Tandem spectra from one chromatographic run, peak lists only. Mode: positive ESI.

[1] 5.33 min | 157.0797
strong (>30%): 102.970 117.034 137.966 145.985

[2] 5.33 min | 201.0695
strong (>30%): 176.979 201.069
medium (5-30%): 197.006

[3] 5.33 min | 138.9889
strong (>30%): 138.989
medium (5-30%): 84.961 86.074 95.084

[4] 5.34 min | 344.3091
strong (>30%): 278.280 308.293 326.305
medium (5-30%): 167.183 175.137 225.216 242.246 266.280 290.901 291.272 309.294 327.308
weak (<5%): 272.891 275.193

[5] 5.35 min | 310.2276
strong (>30%): 107.082 195.067 196.916 206.885 236.878 255.871 262.894 266.971 271.898 272.884 306.278 308.288
medium (5-30%): 292.197

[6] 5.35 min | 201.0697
strong (>30%): 201.070
medium (5-30%): 177.980

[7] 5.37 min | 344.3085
strong (>30%): 308.292
medium (5-30%): 83.086 149.131 278.281 288.264 290.291 306.284 308.379 309.298 317.957 326.305 327.306 344.312
weak (<5%): 208.909

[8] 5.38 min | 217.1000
strong (>30%): 105.033 195.048
medium (5-30%): 194.067 204.111

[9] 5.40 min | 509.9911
strong (>30%): 81.075 95.016 143.086 147.099 161.119 167.115 275.017 339.838 460.847 489.174 498.495 504.290 507.497
medium (5-30%): 103.077

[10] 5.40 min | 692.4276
strong (>30%): 103.075 117.092 133.087 147.101 161.120 175.131 229.984 237.179 249.168 301.160 301.731 373.225 386.828 574.890

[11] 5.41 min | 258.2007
strong (>30%): 76.039 183.173
medium (5-30%): 76.065 77.040 95.084 125.130 165.172 184.171
weak (<5%): 97.100 223.115

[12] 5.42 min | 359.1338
strong (>30%): 190.953 341.132
medium (5-30%): 116.077 136.929 172.943 208.969 323.121 338.728 342.134 343.126 343.182 343.250 351.683 351.907

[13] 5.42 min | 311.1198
strong (>30%): 311.124
medium (5-30%): 190.089 202.108 223.927 230.931 290.905 291.980 293.048 293.896 296.150 301.894 309.200
weak (<5%): 138.894 204.257

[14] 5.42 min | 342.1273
strong (>30%): 123.115 136.922 154.932 190.951 323.125 325.237
medium (5-30%): 174.975 192.880 208.967 209.169 215.150 333.008 340.288 340.357

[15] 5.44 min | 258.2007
strong (>30%): 76.039 183.173 258.204
medium (5-30%): 184.176
weak (<5%): 95.087 109.103 240.194

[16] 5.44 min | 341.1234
strong (>30%): 190.953
medium (5-30%): 136.917 154.928 172.940 192.943 211.055 240.228 272.917 282.898 285.931 305.113 312.183 324.870 339.174

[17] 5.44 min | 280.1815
strong (>30%): 123.117 138.137 245.894 247.135 251.078 263.902 270.910

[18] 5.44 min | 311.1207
strong (>30%): 311.125
medium (5-30%): 136.117 142.935 227.080 247.130 269.911 279.141 280.098 293.210 299.901
weak (<5%): 211.168

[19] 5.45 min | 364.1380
strong (>30%): 190.950 341.130 355.670 359.146
medium (5-30%): 235.205 268.275 280.923 304.188 319.036 325.157 342.128 342.717 344.884 348.309

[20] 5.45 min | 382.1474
strong (>30%): 190.956 231.990 341.128 345.121 359.144 377.151 380.117
medium (5-30%): 154.930 213.128 278.177 283.118 344.876 364.152 380.154

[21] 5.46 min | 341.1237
strong (>30%): 190.953 341.129
medium (5-30%): 136.927 154.930 208.964 260.901 263.231 280.271 315.022 323.119 325.257 339.204 339.276
weak (<5%): 243.158

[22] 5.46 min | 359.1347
strong (>30%): 341.131 359.139
medium (5-30%): 154.930 172.940 190.957 208.965 301.093 305.112 323.127 325.114 340.217 342.148 343.135 354.226

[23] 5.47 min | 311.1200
strong (>30%): 311.124
medium (5-30%): 123.112 202.954 239.091 259.923 265.975 268.091 287.924 292.900
weak (<5%): 142.055 244.019 293.203 294.217 309.202

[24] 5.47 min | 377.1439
strong (>30%): 341.134 359.143 377.149
medium (5-30%): 156.926 172.940 190.961 305.104 323.120 328.379 341.077 344.134 352.821 361.144 362.135

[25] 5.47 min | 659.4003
strong (>30%): 103.072 117.090 142.940 147.128 177.111 205.143 460.327 468.032 528.950 534.826 549.322 656.917 657.437 657.735

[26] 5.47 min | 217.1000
strong (>30%): 217.103
medium (5-30%): 101.055 210.060

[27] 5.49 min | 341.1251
strong (>30%): 136.917 154.936 172.945 190.951 256.864 261.156 301.906 304.842 325.252 339.211 339.249 339.292
medium (5-30%): 243.958

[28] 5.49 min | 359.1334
strong (>30%): 190.955 341.133 359.139
medium (5-30%): 124.007 154.933 189.162 202.170 228.235 253.913 273.339 312.289 323.112 330.892 356.954

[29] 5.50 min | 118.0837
strong (>30%): 100.026

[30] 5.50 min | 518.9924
strong (>30%): 321.928 331.248 338.858 455.663 464.878 498.495 506.740 507.320 507.494 516.510
medium (5-30%): 330.961 429.346 467.812 491.835

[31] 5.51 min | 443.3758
strong (>30%): 354.298 411.358 412.363
medium (5-30%): 207.050 234.852 246.226 257.138 297.065 297.323 321.294 322.273 323.280 396.828 426.381

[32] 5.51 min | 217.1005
strong (>30%): 217.101
medium (5-30%): 156.963 176.971 180.032 182.127

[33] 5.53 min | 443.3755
strong (>30%): 354.297 411.357 412.361
medium (5-30%): 90.091 173.116 250.937 283.259 304.818 322.274 380.304 392.341 398.339 435.496 441.242

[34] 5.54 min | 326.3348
strong (>30%): 326.338
medium (5-30%): 103.074 142.937 161.004 173.051 202.949 240.942 266.957 267.217 270.879 307.188 307.895 308.892 317.384

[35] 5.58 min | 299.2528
strong (>30%): 95.085 117.062 134.032 139.082 155.135 185.132 187.880 235.239 241.123 244.136 245.206 258.277 277.139 283.172

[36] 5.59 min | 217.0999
strong (>30%): 151.936 163.077 187.116

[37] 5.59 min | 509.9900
strong (>30%): 103.073 104.078 145.019 197.057 250.914 275.126 452.934 453.951 491.542 498.494 498.984 501.490 507.495 508.002

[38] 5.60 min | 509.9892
strong (>30%): 103.075 131.070 133.081 251.078 251.904 302.893 303.184 305.300 402.228 421.238 489.040 490.820 498.484 507.493

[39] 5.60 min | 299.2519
strong (>30%): 100.076 111.115 141.125 179.179 180.143 187.025 187.116 206.028 207.174 234.226 252.915 263.203 283.174
medium (5-30%): 281.916

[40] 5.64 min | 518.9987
strong (>30%): 302.968 507.493
medium (5-30%): 133.089 194.906 220.106 276.133 321.932 387.816 454.942 460.500 507.993 510.004 514.505 516.629

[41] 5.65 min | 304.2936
strong (>30%): 91.054 212.237
medium (5-30%): 213.239
weak (<5%): 293.897

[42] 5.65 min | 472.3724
strong (>30%): 472.375
medium (5-30%): 95.086 117.091 215.186 222.146 240.183 244.134 268.188 283.169 335.871 387.918 423.176 438.720 438.826

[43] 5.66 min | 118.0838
strong (>30%): 118.086

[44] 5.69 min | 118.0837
strong (>30%): 118.087
medium (5-30%): 100.026

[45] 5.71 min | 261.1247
strong (>30%): 112.082 187.904 219.036 222.898 230.928 240.946 243.029 248.900 259.123 259.283
medium (5-30%): 258.808 259.232

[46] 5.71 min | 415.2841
strong (>30%): 355.258 415.287
medium (5-30%): 101.092 105.068 133.064 229.116 266.085 333.966 356.261 356.359 377.871 396.164 403.875 413.252

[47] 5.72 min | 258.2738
strong (>30%): 109.102 145.060 172.991 185.912 201.011 229.012 240.267 241.211 241.267 242.064 256.303

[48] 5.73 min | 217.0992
strong (>30%): 217.103
medium (5-30%): 146.054 160.988 198.111 199.949

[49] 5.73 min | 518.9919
strong (>30%): 498.494 507.496
medium (5-30%): 89.059 158.115 323.359 441.081 451.506 452.803 454.531 454.933 478.363 480.652 482.963 516.505

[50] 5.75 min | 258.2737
strong (>30%): 108.067 212.923 248.940 255.070

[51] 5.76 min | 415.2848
strong (>30%): 355.263 415.290
medium (5-30%): 266.857 301.914 303.364 309.902 330.387 344.822 356.262 370.380 386.920 394.842 402.166 405.870

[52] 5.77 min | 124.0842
strong (>30%): 124.086
medium (5-30%): 88.950

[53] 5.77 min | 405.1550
strong (>30%): 405.161
medium (5-30%): 111.083 232.935 240.986 285.149 290.909 291.852 332.859 349.938 351.129 376.021 389.187 391.048 398.016

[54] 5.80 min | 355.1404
strong (>30%): 89.060 92.056 172.947 190.956 192.951 219.202 290.248 297.208 308.907 313.004 331.213
medium (5-30%): 159.010 326.938 330.992

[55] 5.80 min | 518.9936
strong (>30%): 216.112 285.304 507.496
medium (5-30%): 117.090 239.113 324.881 360.240 403.416 437.023 484.810 499.001 502.492 503.360 507.990

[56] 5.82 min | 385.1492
strong (>30%): 261.168 287.194 305.196 367.144 368.145 385.152
medium (5-30%): 188.019 269.174 270.179 288.189 306.199 338.852 339.383 349.149

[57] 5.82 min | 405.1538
strong (>30%): 157.048 303.157 367.148 369.137 386.157 387.146 405.158
medium (5-30%): 222.979 277.000 299.792 301.090 370.867 389.146 401.132

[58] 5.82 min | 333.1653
strong (>30%): 253.215
medium (5-30%): 149.068 159.082 185.025 253.300 254.221 274.933 277.054 313.179 316.187 321.128 326.809 331.191

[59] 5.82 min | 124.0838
strong (>30%): 124.085
medium (5-30%): 88.951

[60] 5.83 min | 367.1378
strong (>30%): 225.155 241.142 243.160 261.173 262.172 279.180 287.188 288.191 305.199 349.133 365.377
medium (5-30%): 267.160 298.198 326.959

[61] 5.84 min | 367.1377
strong (>30%): 287.188 305.191 349.151
medium (5-30%): 164.922 241.144 261.166 269.172 277.165 279.183 289.173 307.903 330.876 350.141 365.200

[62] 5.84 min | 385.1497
strong (>30%): 287.186 305.196 349.139 367.146
medium (5-30%): 109.099 235.144 241.146 243.162 288.194 288.208 323.206 351.123 368.145 383.317

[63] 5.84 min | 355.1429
strong (>30%): 355.147
medium (5-30%): 126.063 133.105 142.942 154.930 190.958 213.127 296.294 333.081 353.184
weak (<5%): 258.178 270.870 308.902 340.302

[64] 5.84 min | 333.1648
strong (>30%): 253.215
medium (5-30%): 149.062 171.045 239.865 274.011 277.209 294.905 303.042 313.306 331.193

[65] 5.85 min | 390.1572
strong (>30%): 123.119 226.130 233.894 286.860 287.189 308.934 309.899 316.853 355.138 367.147 370.813 385.156 386.165 390.163

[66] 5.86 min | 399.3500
strong (>30%): 296.293
medium (5-30%): 135.116 162.131 297.297 399.354
weak (<5%): 144.097 263.915 296.829 329.894 369.184 388.176 390.848

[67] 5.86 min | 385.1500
strong (>30%): 287.182 367.143
medium (5-30%): 202.101 223.136 235.243 241.143 261.179 273.845 322.841 336.052 349.130 350.967 359.247 360.371

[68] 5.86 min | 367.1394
strong (>30%): 277.174 287.193 305.195 367.142
medium (5-30%): 156.944 187.027 211.959 227.974 261.174 269.219 270.190 280.936 321.116 349.929

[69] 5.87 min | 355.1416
strong (>30%): 136.920 172.942 185.125 190.950 230.149 273.170 275.156 288.897 296.297 297.262 301.910 303.349 331.188 337.120

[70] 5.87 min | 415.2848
strong (>30%): 355.259
medium (5-30%): 83.087 200.123 223.040 266.838 279.113 324.839 355.140 356.262 367.146 386.282 388.931 413.115 413.310

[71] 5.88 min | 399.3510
strong (>30%): 296.293
medium (5-30%): 95.088 222.922 269.173 271.940 293.276 297.299 298.302 316.825 323.852 368.042 385.780 390.072 399.354

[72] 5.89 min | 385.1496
strong (>30%): 133.073 281.824 285.175 287.190 305.197 367.153 385.153
medium (5-30%): 252.132 315.888 327.983 341.232 351.667 367.216 369.196

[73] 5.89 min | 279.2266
strong (>30%): 95.085 149.097 269.918 279.229
medium (5-30%): 81.072 96.101 138.137 147.030 158.035 181.039 235.140 247.042 268.879 270.929

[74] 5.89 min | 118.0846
strong (>30%): 118.085
medium (5-30%): 118.033

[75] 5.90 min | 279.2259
strong (>30%): 81.068 95.085 96.089 109.100 121.064 173.133 179.145 181.123 209.153 223.165 224.173 239.918 243.208 261.210

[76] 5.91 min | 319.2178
strong (>30%): 319.219
medium (5-30%): 193.945 202.951 232.934 233.891 241.939 242.898 260.917 298.880 300.099 317.286

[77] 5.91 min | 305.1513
strong (>30%): 91.053 181.116 221.068 223.098 253.200 285.273 289.200 303.164

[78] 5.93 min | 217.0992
strong (>30%): 104.066 189.079 195.116 196.996 200.926 204.240
medium (5-30%): 187.841 187.940 188.190

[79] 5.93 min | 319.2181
strong (>30%): 319.222
medium (5-30%): 117.063 135.022 194.906 238.887 273.135 278.968 279.159 280.909 308.906 309.031
weak (<5%): 295.075

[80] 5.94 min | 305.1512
strong (>30%): 189.977 227.195 229.202 250.866 289.216 303.154
medium (5-30%): 289.260

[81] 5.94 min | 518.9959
strong (>30%): 146.086 184.074 203.064 305.360 345.192 363.158 482.129 489.486 498.489 500.810 507.499 512.317 516.283 517.357

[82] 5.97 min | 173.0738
strong (>30%): 90.057 114.094 124.974 142.986
medium (5-30%): 90.085

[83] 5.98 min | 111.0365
strong (>30%): 77.999 88.003 88.024 91.026 97.029
medium (5-30%): 79.023 89.026 96.942 107.856

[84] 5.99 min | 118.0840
strong (>30%): 118.086
weak (<5%): 115.997

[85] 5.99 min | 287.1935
strong (>30%): 287.194
medium (5-30%): 81.071 218.092 231.876 252.236 264.076 267.142

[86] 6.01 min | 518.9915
strong (>30%): 97.063 205.040 278.016 323.212 431.517 458.023 498.485 507.505 512.335 516.498 517.325 517.352
medium (5-30%): 250.908 427.251

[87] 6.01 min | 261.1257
strong (>30%): 261.129
weak (<5%): 183.092

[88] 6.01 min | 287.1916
strong (>30%): 90.978 97.105 157.101 217.076 241.069 254.171 264.919
medium (5-30%): 163.146 212.815

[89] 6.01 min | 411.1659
strong (>30%): 331.211 411.170
medium (5-30%): 181.078 206.973 225.148 261.175 262.169 287.185 299.809 305.193 349.230 376.333 380.187 393.168

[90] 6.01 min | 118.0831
strong (>30%): 100.020 118.086

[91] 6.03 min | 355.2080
strong (>30%): 107.068 187.022 275.256
medium (5-30%): 85.099 89.059 108.071 119.082 203.909 243.046 286.022 293.284 337.884 340.253 353.196

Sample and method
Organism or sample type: Homo sapiens
Mass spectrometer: maXis
Extract: ethanol-water 1:1
Method: C18 reverse phase, ESI positive, maXis
Material: facial skin swab
Clinical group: healthy
Data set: Shiseido skin samples
Tags: skin, beauty products
